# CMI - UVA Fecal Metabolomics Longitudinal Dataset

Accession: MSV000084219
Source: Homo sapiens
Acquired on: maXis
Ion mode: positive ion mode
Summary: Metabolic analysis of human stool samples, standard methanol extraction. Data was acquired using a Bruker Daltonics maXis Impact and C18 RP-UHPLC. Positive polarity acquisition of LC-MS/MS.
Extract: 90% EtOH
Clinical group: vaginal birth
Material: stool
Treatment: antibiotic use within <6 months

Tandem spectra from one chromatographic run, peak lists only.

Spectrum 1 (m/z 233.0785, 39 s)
84.958 [26.86],
100.992 [6.16],
102.058 [5.34],
105.035 [9.31],
125.987 [16.03],
137.061 [9.86],
143.995 [8.08],
144.959 [10.55],
147.957 [5.89],
155.015 [5.34],
162.968 [11.65],
163.001 [6.57],
163.028 [10.96],
177.031 [7.40],
179.000 [7.67],
180.983 [5.07],
181.038 [6.57],
190.967 [7.26],
205.023 [17.94],
207.050 [5.62],
218.061 [5.34],
233.079 [100.00]

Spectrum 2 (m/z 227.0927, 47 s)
105.032 [20.74],
113.043 [4.98],
116.972 [4.52],
126.964 [4.17],
137.058 [8.69],
139.113 [4.29],
149.062 [100.00],
151.113 [4.87],
163.032 [6.14],
164.081 [4.29],
167.071 [18.42],
168.074 [12.16],
173.054 [6.60],
177.051 [7.88],
186.041 [4.17],
191.032 [4.64],
191.127 [4.64],
192.060 [4.98],
196.097 [4.40],
197.011 [4.52],
211.092 [8.11],
215.018 [4.29]

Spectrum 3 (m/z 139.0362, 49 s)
76.952 [55.91],
78.984 [86.43],
80.945 [64.40],
81.034 [89.84],
94.962 [61.04],
97.063 [55.91],
108.034 [74.56],
111.972 [54.25],
114.083 [52.54],
116.972 [35.60],
120.980 [18.64],
121.974 [66.11],
125.023 [45.75],
131.003 [50.83],
139.038 [100.00]

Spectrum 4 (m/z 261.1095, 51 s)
86.096 [19.06],
87.031 [11.92],
88.042 [7.98],
98.097 [12.01],
113.047 [6.80],
114.053 [6.30],
128.107 [13.51],
131.059 [8.73],
132.101 [14.94],
141.024 [4.28],
144.103 [5.88],
158.119 [5.46],
164.108 [4.79],
172.137 [4.11],
182.119 [19.73],
184.035 [3.95],
187.037 [3.86],
200.128 [86.67],
218.139 [28.54],
228.122 [28.47],
246.134 [100.00],
261.112 [34.84]

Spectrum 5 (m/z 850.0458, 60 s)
152.983 [5.56],
161.951 [6.00],
175.987 [18.01],
182.967 [10.10],
183.945 [5.56],
207.923 [7.90],
228.908 [5.86],
233.082 [6.88],
245.934 [11.42],
247.933 [7.03],
307.992 [7.61],
310.972 [6.88],
317.936 [6.29],
319.944 [5.56],
563.963 [6.29],
572.233 [6.73],
655.966 [8.20],
675.985 [8.34],
715.902 [7.32],
771.886 [6.88],
808.001 [100.00],
850.044 [7.32]

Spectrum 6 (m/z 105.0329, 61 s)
77.038 [24.12],
95.048 [12.31],
105.032 [100.00]

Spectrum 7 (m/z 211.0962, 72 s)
84.959 [10.50],
86.096 [12.95],
94.073 [5.18],
95.083 [4.75],
105.034 [60.84],
106.031 [4.61],
107.046 [5.47],
111.044 [7.62],
115.008 [5.90],
125.061 [5.61],
127.003 [5.32],
135.041 [5.61],
135.088 [5.47],
143.996 [6.19],
145.016 [5.04],
149.061 [100.00],
150.060 [20.14],
151.063 [5.61],
169.078 [5.76],
169.125 [5.61],
173.027 [4.89],
177.010 [4.61]

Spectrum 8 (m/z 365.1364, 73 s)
105.032 [9.01],
120.976 [8.40],
125.024 [8.81],
128.125 [7.38],
134.950 [6.15],
150.966 [8.61],
168.070 [7.17],
174.902 [6.56],
185.170 [7.38],
219.046 [4.30],
220.026 [5.74],
220.049 [5.74],
221.032 [6.97],
236.879 [5.12],
243.098 [13.73],
262.987 [6.97],
269.004 [8.20],
269.067 [7.99],
291.073 [5.74],
327.149 [6.76],
363.190 [5.94],
365.137 [100.00]

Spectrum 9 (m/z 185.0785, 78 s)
84.891 [6.09],
84.959 [100.00],
97.968 [7.65],
102.973 [22.08],
113.965 [8.35],
114.964 [5.04],
116.969 [9.22],
117.039 [5.39],
117.977 [4.87],
125.987 [18.96],
132.960 [5.22],
143.000 [11.13],
143.990 [5.57],
145.952 [6.61],
150.973 [6.96],
155.033 [5.22],
161.014 [15.12],
161.980 [9.22],
162.964 [5.74],
163.027 [9.39],
182.104 [8.35],
185.077 [4.70]

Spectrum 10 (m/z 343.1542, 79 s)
77.039 [10.43],
84.959 [4.03],
95.049 [3.76],
101.060 [5.56],
105.033 [50.49],
121.102 [5.29],
129.990 [3.89],
137.046 [5.01],
140.995 [4.45],
144.999 [4.87],
160.985 [5.29],
162.896 [4.59],
163.076 [100.00],
165.002 [4.31],
189.065 [5.15],
193.049 [8.07],
208.912 [5.42],
215.019 [7.37],
251.043 [4.59],
262.040 [4.59],
295.051 [4.45],
327.148 [4.17]

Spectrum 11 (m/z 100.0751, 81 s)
80.982 [7.79],
83.005 [4.93],
83.049 [10.13],
97.026 [6.49],
100.076 [100.00]

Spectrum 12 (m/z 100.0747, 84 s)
77.057 [10.36],
83.049 [9.64],
100.076 [100.00]

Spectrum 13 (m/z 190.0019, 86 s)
84.960 [100.00],
86.094 [5.42],
88.950 [5.15],
102.965 [4.88],
105.033 [15.17],
108.986 [11.11],
115.955 [9.22],
123.963 [9.48],
132.098 [21.95],
143.995 [7.59],
144.955 [13.01],
145.016 [11.65],
149.940 [7.59],
160.970 [12.19],
162.008 [9.22],
162.982 [12.46],
163.027 [15.17],
165.978 [7.04],
167.055 [10.57],
173.000 [8.67],
180.979 [8.13],
181.043 [13.82]

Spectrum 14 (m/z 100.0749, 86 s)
76.982 [5.92],
79.017 [6.25],
100.075 [100.00]

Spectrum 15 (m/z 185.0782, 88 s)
80.057 [16.17],
83.059 [15.32],
84.945 [14.04],
84.959 [100.00],
92.947 [14.04],
95.946 [10.64],
102.015 [17.02],
113.969 [18.30],
115.965 [14.04],
116.932 [10.21],
116.973 [24.68],
117.977 [14.89],
125.092 [16.17],
131.974 [26.81],
139.999 [17.87],
143.994 [14.04],
144.059 [12.34],
153.057 [17.87],
160.969 [13.62],
163.031 [12.77],
166.117 [14.89],
166.959 [14.47]

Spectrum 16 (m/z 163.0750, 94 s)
77.039 [5.23],
84.960 [100.00],
102.970 [9.01],
105.033 [76.03],
116.967 [8.58],
120.980 [7.56],
128.039 [6.25],
128.077 [5.23],
129.057 [4.65],
132.970 [6.68],
136.955 [5.96],
137.099 [5.67],
145.016 [3.34],
146.003 [4.07],
149.024 [3.34],
163.073 [74.41]

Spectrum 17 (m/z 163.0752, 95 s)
77.037 [16.82],
84.959 [100.00],
88.952 [6.77],
100.993 [7.24],
101.059 [11.68],
102.946 [6.08],
102.974 [20.09],
105.033 [49.76],
106.042 [8.41],
107.076 [9.81],
118.942 [29.66],
119.001 [5.37],
119.973 [3.97],
120.076 [4.67],
120.983 [8.64],
121.079 [6.77],
128.983 [9.81],
137.029 [8.64],
145.013 [9.58],
163.072 [61.23]

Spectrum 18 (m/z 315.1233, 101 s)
77.039 [3.31],
105.033 [29.81],
149.060 [100.00],
150.063 [10.67]

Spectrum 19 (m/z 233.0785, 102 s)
84.959 [54.59],
87.027 [9.66],
97.029 [8.45],
105.033 [23.91],
111.083 [9.66],
123.985 [12.08],
125.098 [13.77],
132.027 [7.97],
143.045 [8.22],
143.998 [28.98],
144.958 [11.83],
145.017 [16.66],
146.971 [10.63],
158.016 [9.42],
162.971 [7.97],
186.026 [11.35],
192.999 [19.32],
195.894 [10.14],
196.133 [7.97],
199.099 [8.70],
218.072 [11.83],
233.079 [100.00]

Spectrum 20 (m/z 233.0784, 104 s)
81.003 [4.33],
84.960 [41.48],
102.969 [6.40],
105.034 [10.94],
113.038 [4.43],
113.965 [5.12],
125.985 [8.67],
132.034 [5.12],
136.935 [4.73],
143.995 [7.49],
144.957 [6.40],
162.007 [6.11],
162.967 [4.14],
163.027 [4.24],
174.992 [14.98],
179.000 [5.12],
181.038 [4.63],
188.027 [4.73],
193.011 [4.24],
200.059 [7.59],
228.950 [4.93],
233.080 [100.00]

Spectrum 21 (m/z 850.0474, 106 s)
90.979 [7.71],
127.989 [5.79],
154.998 [11.41],
169.951 [6.27],
175.992 [6.75],
245.935 [10.13],
292.922 [8.04],
299.925 [21.06],
355.948 [6.59],
389.433 [8.04],
431.947 [8.04],
434.762 [5.79],
513.751 [6.11],
515.497 [7.07],
536.402 [6.43],
543.960 [12.87],
583.961 [6.27],
635.860 [5.95],
643.431 [9.00],
808.005 [100.00],
808.991 [9.16],
850.050 [8.20]

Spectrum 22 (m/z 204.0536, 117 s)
84.959 [100.00],
85.028 [14.78],
87.957 [21.74],
98.974 [31.74],
102.969 [13.92],
111.084 [16.52],
118.942 [14.78],
123.044 [18.26],
130.964 [14.78],
140.994 [23.05],
143.961 [13.05],
146.026 [13.48],
159.080 [14.34],
161.015 [13.92],
163.029 [28.27],
164.947 [15.65],
165.008 [13.48],
180.019 [20.43],
181.038 [40.43],
184.968 [14.78],
185.139 [15.65],
192.974 [14.78]

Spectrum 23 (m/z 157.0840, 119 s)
85.065 [16.59],
95.084 [13.98],
107.950 [19.21],
111.074 [5.24],
111.957 [11.35],
124.001 [20.52],
128.105 [13.98],
129.979 [15.28],
131.003 [16.16],
133.947 [15.72],
157.082 [100.00]

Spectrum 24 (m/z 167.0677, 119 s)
84.959 [100.00],
85.961 [5.54],
86.953 [4.15],
89.060 [11.07],
92.059 [7.96],
98.096 [11.07],
102.971 [8.31],
105.032 [16.96],
123.093 [12.81],
125.984 [4.15],
131.000 [10.38],
139.124 [12.11],
142.059 [9.69],
148.972 [12.11],
149.041 [5.88],
149.104 [9.34],
149.965 [10.38]

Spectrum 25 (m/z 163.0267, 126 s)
84.960 [100.00],
93.975 [5.19],
102.971 [26.73],
103.050 [7.89],
104.072 [4.61],
105.033 [51.56],
115.040 [7.89],
116.947 [6.92],
120.981 [7.50],
121.024 [7.50],
125.985 [5.96],
127.078 [25.59],
128.074 [5.58],
140.013 [5.96],
140.040 [9.23],
144.959 [11.15],
144.991 [10.58],
145.018 [6.73],
145.104 [14.04],
146.976 [7.69],
147.061 [7.69],
163.027 [27.32]

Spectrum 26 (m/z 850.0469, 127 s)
90.048 [8.45],
155.004 [8.45],
175.988 [14.98],
227.923 [17.15],
228.907 [15.94],
229.914 [8.22],
234.963 [8.22],
243.938 [8.94],
246.919 [9.42],
317.944 [8.94],
331.849 [10.14],
345.992 [9.18],
349.980 [8.22],
501.424 [14.25],
501.950 [8.94],
563.957 [10.39],
635.983 [13.05],
657.977 [9.66],
675.975 [16.43],
683.280 [8.70],
808.000 [100.00],
809.002 [17.40]

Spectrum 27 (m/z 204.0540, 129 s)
77.036 [6.06],
84.959 [100.00],
98.960 [6.44],
102.055 [6.44],
102.970 [10.80],
114.966 [8.14],
125.983 [10.80],
127.071 [10.80],
134.956 [7.01],
135.061 [12.70],
145.008 [6.25],
146.998 [6.06],
149.037 [7.20],
151.991 [7.01],
152.853 [8.14],
158.961 [6.25],
160.971 [9.66],
163.026 [25.00],
175.023 [6.06],
181.040 [9.47],
185.141 [6.82],
186.032 [10.04]

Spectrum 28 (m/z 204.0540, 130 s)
84.959 [100.00],
87.063 [9.38],
90.948 [13.94],
97.970 [15.15],
101.060 [8.17],
113.962 [5.77],
119.941 [4.33],
120.982 [13.70],
127.886 [10.58],
146.946 [6.25],
147.043 [9.14],
161.012 [7.69],
176.982 [8.17],
177.012 [6.97],
181.036 [30.30],
204.054 [6.25]

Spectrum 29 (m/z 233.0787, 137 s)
83.084 [5.91],
84.088 [4.40],
84.959 [39.31],
105.029 [8.16],
106.037 [4.40],
118.978 [4.19],
125.984 [6.87],
132.005 [4.30],
137.097 [4.51],
144.960 [6.12],
144.974 [4.40],
145.012 [9.67],
149.983 [4.40],
162.007 [5.15],
163.031 [6.02],
167.067 [4.51],
187.031 [7.41],
190.966 [5.37],
193.002 [4.51],
195.012 [5.91],
209.043 [4.94],
233.079 [100.00]

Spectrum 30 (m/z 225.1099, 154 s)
84.957 [4.79],
97.969 [8.58],
108.052 [5.55],
108.077 [5.30],
123.081 [4.92],
124.028 [5.42],
134.074 [4.92],
134.096 [5.04],
137.133 [5.04],
139.073 [4.92],
141.963 [10.47],
149.061 [9.96],
153.058 [8.33],
153.074 [7.19],
156.082 [4.92],
162.128 [7.06],
164.070 [7.06],
182.092 [6.05],
182.979 [5.17],
207.067 [9.20],
219.154 [5.55],
225.109 [100.00]

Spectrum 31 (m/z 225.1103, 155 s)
84.959 [4.32],
112.085 [5.65],
121.065 [8.54],
124.097 [3.88],
124.117 [5.10],
127.050 [9.09],
137.025 [4.21],
143.113 [5.87],
151.039 [4.88],
153.068 [3.99],
159.969 [8.87],
163.022 [4.32],
165.094 [3.99],
168.062 [6.54],
174.039 [5.32],
178.090 [4.77],
182.071 [3.99],
182.088 [5.32],
189.137 [4.99],
191.057 [4.77],
207.099 [6.32],
225.111 [100.00]

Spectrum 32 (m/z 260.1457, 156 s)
83.047 [3.49],
84.044 [3.21],
86.094 [3.39],
100.036 [3.16],
107.087 [7.50],
109.041 [4.26],
118.046 [4.43],
125.097 [8.47],
132.101 [5.30],
135.055 [2.84],
137.027 [3.46],
143.108 [6.13],
151.067 [2.91],
162.082 [5.63],
171.085 [70.02],
173.078 [2.81],
180.091 [100.00],
181.057 [6.77],
182.088 [5.63],
199.064 [18.15],
217.076 [11.96],
235.085 [3.61]

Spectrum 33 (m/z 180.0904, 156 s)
97.100 [2.82],
100.035 [2.71],
102.054 [2.12],
105.071 [2.60],
118.029 [2.56],
118.049 [4.43],
125.097 [6.62],
127.006 [4.61],
127.050 [6.59],
141.027 [2.60],
143.107 [3.99],
144.109 [2.12],
155.036 [2.38],
162.080 [10.10],
164.109 [2.82],
165.045 [3.15],
168.085 [2.23],
171.085 [100.00],
172.087 [2.96],
173.050 [4.24],
180.090 [68.31]

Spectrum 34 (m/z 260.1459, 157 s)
97.074 [4.18],
109.040 [4.66],
114.101 [4.72],
127.055 [9.04],
136.115 [3.85],
142.049 [4.12],
143.104 [24.02],
146.064 [5.53],
153.070 [7.02],
171.085 [34.55],
179.078 [4.79],
179.970 [5.20],
180.092 [100.00],
181.049 [6.75],
182.079 [4.72],
188.073 [5.13],
199.062 [4.86],
200.064 [3.98],
217.074 [12.55],
223.098 [4.18],
235.083 [8.30],
244.115 [4.99]

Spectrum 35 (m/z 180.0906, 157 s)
96.996 [6.71],
100.034 [12.33],
109.104 [7.67],
113.861 [5.48],
118.048 [13.29],
120.025 [5.75],
125.095 [19.46],
127.048 [10.82],
135.056 [13.43],
137.027 [8.36],
141.021 [6.71],
142.964 [5.48],
143.105 [11.51],
144.063 [13.15],
152.057 [5.75],
159.070 [7.53],
162.082 [15.06],
171.029 [7.40],
171.060 [8.91],
171.086 [100.00],
177.995 [5.89],
180.092 [95.75]

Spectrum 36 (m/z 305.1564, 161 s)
79.053 [3.74],
81.067 [3.74],
85.029 [3.74],
95.061 [5.24],
122.035 [14.27],
137.059 [96.73],
138.062 [10.17],
146.082 [4.09],
151.037 [6.88],
161.049 [3.74],
177.080 [3.94],
222.149 [8.93],
226.147 [4.89],
244.149 [4.14],
252.155 [3.74],
270.169 [18.36],
285.179 [5.09],
286.165 [7.78],
288.183 [14.76],
303.086 [5.88],
303.196 [5.04],
305.157 [100.00]

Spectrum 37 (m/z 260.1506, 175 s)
79.053 [2.82],
83.085 [5.10],
97.101 [12.61],
99.043 [2.84],
107.085 [3.51],
125.096 [14.16],
133.050 [4.28],
135.079 [4.30],
145.050 [4.10],
160.061 [33.84],
171.102 [7.41],
172.062 [23.39],
173.067 [6.28],
186.077 [3.95],
188.056 [9.63],
189.065 [10.74],
189.113 [10.74],
227.128 [18.05],
227.163 [4.57],
242.141 [3.53],
245.137 [17.93],
260.152 [100.00]

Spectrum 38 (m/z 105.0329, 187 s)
77.038 [26.25],
78.041 [0.98],
81.032 [1.33],
95.049 [12.72],
105.033 [100.00]

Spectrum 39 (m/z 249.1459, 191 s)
81.070 [5.60],
98.061 [3.49],
98.972 [3.67],
105.070 [3.49],
109.065 [9.92],
111.090 [4.50],
113.038 [3.95],
129.070 [4.13],
145.092 [4.32],
152.108 [3.67],
154.123 [9.74],
165.017 [3.86],
172.069 [3.77],
175.075 [3.86],
181.135 [4.04],
188.145 [4.87],
191.105 [3.95],
207.150 [3.67],
214.113 [3.67],
216.116 [3.86],
220.092 [3.49],
249.147 [100.00]

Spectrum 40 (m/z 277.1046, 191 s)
97.066 [24.27],
106.061 [33.45],
109.065 [22.79],
111.079 [19.12],
119.086 [37.13],
120.081 [30.88],
129.071 [22.06],
145.040 [19.48],
145.082 [20.21],
159.038 [16.91],
161.034 [16.54],
161.068 [19.12],
175.115 [18.38],
202.102 [26.83],
203.129 [30.52],
218.085 [18.75],
227.127 [20.96],
232.198 [19.12],
260.248 [22.79],
261.187 [25.37],
271.166 [20.59],
277.103 [100.00]

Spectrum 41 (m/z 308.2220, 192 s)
92.050 [11.19],
106.065 [6.92],
108.044 [17.16],
112.086 [5.45],
122.058 [11.32],
132.081 [3.56],
136.076 [9.39],
137.094 [3.73],
154.061 [4.34],
156.010 [17.27],
156.077 [39.58],
173.056 [4.28],
179.129 [8.51],
180.138 [3.63],
218.025 [4.82],
221.142 [6.62],
245.102 [3.71],
262.215 [6.23],
272.200 [16.05],
290.211 [100.00],
291.215 [19.85],
308.223 [98.24]

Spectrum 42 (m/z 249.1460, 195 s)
91.055 [10.57],
93.066 [16.07],
95.050 [9.73],
98.070 [10.78],
105.028 [8.67],
108.036 [10.99],
111.061 [10.78],
123.082 [10.15],
142.045 [10.78],
148.116 [8.88],
152.058 [9.51],
160.075 [9.09],
161.095 [12.90],
175.006 [10.36],
197.009 [10.36],
203.127 [13.96],
219.186 [9.94],
223.067 [9.09],
230.111 [9.94],
233.157 [10.15],
236.123 [9.51],
249.145 [100.00]

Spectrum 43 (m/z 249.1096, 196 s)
83.052 [1.36],
84.959 [1.36],
86.064 [1.45],
93.071 [2.05],
99.043 [2.18],
107.057 [1.68],
117.063 [1.61],
119.085 [3.13],
124.083 [1.55],
128.047 [1.42],
142.058 [1.42],
147.121 [1.45],
148.050 [1.36],
149.019 [1.42],
151.112 [2.78],
160.052 [1.52],
172.090 [1.39],
194.103 [1.61],
216.104 [2.18],
221.082 [1.55],
229.080 [2.31],
249.110 [100.00]

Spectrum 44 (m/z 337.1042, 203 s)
93.069 [5.74],
123.119 [3.89],
125.096 [4.10],
130.065 [4.71],
137.066 [4.92],
145.101 [4.58],
149.011 [4.10],
149.097 [4.64],
155.107 [6.63],
165.092 [3.89],
176.069 [9.91],
176.155 [3.96],
191.087 [3.62],
217.090 [3.76],
233.162 [3.62],
235.094 [4.37],
240.099 [3.89],
276.160 [4.03],
277.142 [4.03],
335.182 [99.61],
335.266 [3.69],
337.105 [100.00]

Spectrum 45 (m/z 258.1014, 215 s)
77.037 [6.60],
105.033 [100.00],
106.036 [23.68],
112.989 [5.44],
117.001 [7.29],
117.088 [9.50],
123.043 [11.76],
145.069 [11.06],
154.072 [6.43],
160.991 [18.53],
163.075 [57.52],
164.080 [67.82],
179.001 [54.59],
185.060 [5.21],
197.012 [43.73],
197.078 [13.61],
198.019 [5.79],
206.092 [12.79],
215.023 [33.30],
236.097 [6.95],
245.065 [7.18],
258.099 [13.55]

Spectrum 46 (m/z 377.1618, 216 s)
97.064 [2.89],
99.045 [2.73],
105.034 [5.50],
109.100 [3.44],
117.002 [3.23],
123.079 [3.56],
143.087 [3.50],
149.060 [4.70],
160.989 [14.12],
161.998 [2.86],
179.002 [23.32],
191.058 [4.61],
197.013 [16.27],
197.085 [11.55],
206.089 [5.99],
209.067 [2.58],
215.023 [14.95],
258.102 [100.00],
259.104 [5.77],
260.099 [2.86],
277.080 [3.20],
375.175 [2.70]

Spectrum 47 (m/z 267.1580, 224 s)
79.053 [10.33],
81.072 [14.73],
84.052 [9.56],
85.063 [13.70],
91.054 [9.56],
121.108 [9.30],
133.063 [13.95],
136.059 [9.05],
137.098 [9.05],
138.127 [8.78],
151.049 [9.30],
154.131 [12.66],
162.012 [9.05],
179.156 [9.82],
194.102 [9.82],
198.966 [12.40],
210.177 [9.82],
221.160 [17.05],
225.070 [10.33],
234.131 [10.08],
249.159 [11.11],
267.156 [100.00]

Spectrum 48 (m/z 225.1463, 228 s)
81.034 [30.49],
95.084 [25.07],
97.099 [19.95],
105.035 [23.93],
109.063 [17.94],
127.114 [18.52],
137.096 [22.22],
139.115 [20.80],
147.038 [18.80],
153.134 [15.95],
165.965 [15.38],
166.057 [16.24],
177.979 [18.24],
185.108 [22.51],
191.999 [21.94],
194.108 [28.20],
202.105 [20.80],
203.108 [25.63],
208.961 [17.09],
209.030 [27.93],
209.157 [20.80],
225.149 [100.00]

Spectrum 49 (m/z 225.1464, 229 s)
91.052 [24.32],
95.051 [25.10],
106.012 [19.60],
107.087 [17.26],
121.100 [29.42],
125.060 [16.86],
125.097 [17.65],
130.078 [19.60],
131.084 [24.71],
134.001 [17.65],
143.110 [27.44],
149.063 [17.26],
151.114 [26.66],
160.072 [25.10],
193.115 [18.04],
194.109 [22.74],
207.138 [23.13],
208.032 [27.05],
209.152 [27.05],
211.007 [18.43],
215.020 [20.40],
225.146 [100.00]

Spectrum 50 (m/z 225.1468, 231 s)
84.954 [28.25],
95.048 [74.37],
105.033 [25.27],
111.049 [21.19],
125.096 [24.16],
135.053 [17.85],
135.081 [37.18],
137.093 [30.86],
141.067 [25.27],
143.060 [15.25],
143.101 [27.88],
151.112 [22.68],
153.068 [27.15],
154.057 [17.47],
154.182 [15.25],
182.994 [24.16],
193.089 [17.10],
201.096 [17.85],
205.079 [15.25],
207.139 [65.04],
209.152 [21.19],
225.149 [100.00]

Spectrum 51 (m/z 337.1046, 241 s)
168.140 [4.11],
179.104 [2.57],
317.213 [5.11],
335.220 [100.00],
335.278 [2.69],
337.106 [74.32]

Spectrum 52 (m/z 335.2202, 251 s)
99.078 [3.08],
106.035 [3.56],
107.086 [3.62],
117.068 [3.68],
128.993 [3.14],
131.087 [3.02],
136.079 [3.14],
149.059 [10.74],
149.098 [5.01],
150.046 [3.80],
150.065 [10.99],
153.133 [3.14],
156.111 [3.62],
157.078 [3.08],
195.117 [4.41],
221.114 [3.20],
249.164 [3.20],
286.181 [3.08],
299.116 [4.04],
317.200 [4.35],
333.202 [13.64],
335.218 [100.00]

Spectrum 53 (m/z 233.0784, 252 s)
84.019 [7.08],
102.970 [7.99],
105.069 [12.33],
110.973 [8.67],
119.084 [7.76],
130.008 [7.08],
133.098 [7.76],
137.050 [11.87],
149.017 [8.45],
149.100 [11.19],
157.017 [9.13],
165.019 [9.59],
175.007 [12.56],
178.997 [8.22],
188.100 [7.08],
191.025 [8.91],
191.089 [9.13],
201.093 [8.67],
202.097 [10.27],
212.096 [10.73],
218.035 [7.76],
233.079 [100.00]

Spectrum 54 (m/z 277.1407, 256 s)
93.067 [8.86],
95.084 [8.54],
109.064 [6.17],
122.100 [7.91],
127.056 [6.33],
127.079 [10.76],
133.101 [9.34],
134.056 [6.81],
149.028 [6.96],
149.136 [6.17],
161.088 [7.12],
167.081 [6.49],
187.109 [7.43],
193.196 [6.65],
211.123 [6.65],
221.186 [7.12],
223.806 [6.49],
225.804 [7.12],
233.126 [6.17],
247.118 [6.17],
263.045 [7.75],
277.142 [100.00]

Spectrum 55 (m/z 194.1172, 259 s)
81.065 [5.21],
82.985 [4.23],
90.019 [4.45],
93.066 [3.80],
97.090 [4.56],
105.033 [3.58],
115.052 [5.31],
122.095 [5.21],
134.055 [4.23],
134.106 [3.80],
138.098 [3.47],
138.828 [6.84],
149.010 [4.34],
150.054 [19.85],
151.061 [37.08],
166.087 [13.67],
167.033 [4.77],
167.082 [3.58],
179.042 [3.58],
179.095 [27.98],
183.071 [4.56],
194.119 [100.00]

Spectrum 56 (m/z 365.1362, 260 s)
81.068 [10.57],
83.085 [8.89],
107.084 [10.57],
121.064 [8.39],
125.059 [11.24],
125.077 [8.39],
135.024 [7.72],
139.106 [7.89],
153.029 [13.09],
167.126 [9.06],
167.145 [12.41],
172.117 [11.24],
173.115 [7.72],
176.111 [11.58],
195.184 [8.06],
197.119 [8.06],
215.157 [7.39],
239.125 [8.89],
248.167 [7.89],
279.275 [8.72],
363.223 [13.43],
365.137 [100.00]

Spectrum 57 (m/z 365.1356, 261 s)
125.096 [9.83],
134.095 [11.19],
143.073 [6.05],
153.028 [6.05],
165.128 [6.81],
178.070 [6.96],
179.125 [6.66],
180.104 [6.05],
183.105 [8.78],
200.112 [6.35],
217.133 [6.05],
247.148 [9.08],
256.170 [8.78],
293.211 [8.78],
320.236 [10.89],
338.129 [11.35],
346.245 [6.35],
348.144 [6.51],
363.206 [12.26],
363.235 [14.67],
363.294 [6.20],
365.138 [100.00]

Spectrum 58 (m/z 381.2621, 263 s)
93.069 [9.11],
110.069 [4.89],
120.080 [5.67],
131.082 [5.55],
133.104 [7.33],
139.110 [4.89],
155.109 [10.11],
162.128 [5.11],
174.056 [4.89],
208.110 [5.22],
213.005 [5.00],
225.174 [10.67],
232.207 [5.67],
234.156 [5.00],
243.171 [5.33],
251.122 [5.00],
253.139 [4.89],
271.067 [6.34],
307.974 [5.44],
379.212 [8.45],
379.250 [13.00],
381.262 [100.00]

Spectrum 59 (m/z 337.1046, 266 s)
121.102 [1.54],
123.081 [2.09],
125.094 [1.26],
137.097 [1.35],
145.104 [1.41],
159.022 [1.69],
166.091 [1.63],
196.107 [1.69],
197.054 [1.57],
202.111 [1.20],
209.081 [1.38],
210.221 [1.20],
219.101 [1.20],
239.047 [1.26],
259.147 [1.32],
279.127 [1.41],
292.226 [1.72],
298.138 [1.44],
303.231 [1.38],
313.054 [1.29],
335.219 [40.06],
337.105 [100.00]

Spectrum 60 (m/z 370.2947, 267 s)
83.085 [2.26],
85.027 [51.37],
86.031 [4.90],
123.082 [1.85],
131.047 [2.05],
144.102 [3.26],
145.108 [2.05],
151.110 [2.33],
163.076 [2.05],
177.126 [1.87],
183.100 [2.46],
189.110 [1.92],
191.176 [3.85],
209.188 [3.21],
227.122 [2.26],
268.255 [4.10],
269.260 [2.26],
311.224 [12.90],
355.255 [2.03],
368.216 [3.62],
368.250 [2.49],
370.296 [100.00]
